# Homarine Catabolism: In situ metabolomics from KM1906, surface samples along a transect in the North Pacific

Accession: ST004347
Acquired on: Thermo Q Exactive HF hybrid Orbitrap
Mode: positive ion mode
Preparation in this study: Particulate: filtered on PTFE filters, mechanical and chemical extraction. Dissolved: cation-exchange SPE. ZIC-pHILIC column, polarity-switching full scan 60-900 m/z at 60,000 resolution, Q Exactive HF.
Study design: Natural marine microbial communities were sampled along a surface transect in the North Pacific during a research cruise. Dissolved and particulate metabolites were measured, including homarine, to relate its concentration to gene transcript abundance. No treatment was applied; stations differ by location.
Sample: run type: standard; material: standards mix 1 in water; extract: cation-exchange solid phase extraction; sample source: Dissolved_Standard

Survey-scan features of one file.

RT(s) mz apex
460 91.051 2.4e4
461 140.107 4.4e4
462 384.403 3.8e4
462 69.071 3.1e4
463 385.102 7.0e4
463 61.011 6.7e4
463 424.264 4.9e4
463 93.041 4.4e4
463 171.138 3.9e4
463 109.102 2.7e4
464 87.027 9.5e4
464 256.166 2.7e4
465 405.111 4.0e4
465 215.041 3.8e4
465 413.052 2.4e4
465 382.130 1.7e4
465 228.036 6.3e4
465 345.047 6.0e4
465 285.201 3.4e4
465 123.056 2.6e4
466 400.039 7.9e4
466 143.154 7.1e4
466 87.056 3.5e4
466 365.055 2.8e4
466 251.223 2.4e4
466 96.056 2.3e4
467 492.324 3.9e4
467 77.039 2.8e4
467 324.217 2.7e4
467 148.040 2.6e4
467 420.333 2.5e4
467 148.112 2.3e4
468 234.015 6.1e4
468 84.045 5.1e4
468 112.095 4.1e4
468 369.135 3.8e4
468 278.212 2.2e4
468 108.081 1.8e4
469 128.144 2.5e4
469 340.349 2.2e4
469 172.133 1.8e4
470 325.039 7.9e4
470 303.057 5.8e4
470 363.058 4.4e4
470 332.186 1.9e4
470 232.114 1.7e4
471 234.134 2.1e4
471 123.117 1.7e4
472 195.996 7.9e4
472 156.150 2.3e4
472 134.064 2.3e4
472 145.097 2.0e4
472 95.019 1.7e4
473 160.133 3.4e4
473 158.118 3.3e4
473 97.085 2.6e4
473 117.111 1.7e4
474 347.979 3.2e4
474 225.135 2.2e4
474 425.267 1.8e4
474 157.097 1.8e4
475 125.108 5.3e4
475 343.049 3.8e4
475 127.087 2.9e4
475 357.099 2.3e4
475 119.085 2.3e4
475 279.978 2.0e4
476 360.181 2.4e4
476 230.085 2.2e4
476 107.061 2.1e4
476 154.087 1.8e4
476 165.139 1.7e4
476 244.264 1.7e4
477 199.054 2.4e4
477 213.094 2.2e4
477 198.113 1.7e4
477 467.119 2.2e4
477 417.050 1.7e4
477 227.201 1.7e4
477 140.082 1.7e4
478 208.935 4.3e4
478 248.020 2.9e4
478 356.280 1.9e4
478 196.081 1.8e4
478 319.055 1.8e4
479 230.248 3.9e4
479 277.002 2.0e4
479 110.061 1.8e4
480 94.066 1.0e5
480 199.169 3.1e4
480 339.078 2.3e4
480 207.998 2.3e4
480 536.166 2.2e4
480 153.077 2.1e4
480 198.149 1.8e4
480 126.067 1.8e4
481 149.060 4.0e4
481 117.139 2.5e4
481 708.513 2.1e4
481 208.181 2.0e4
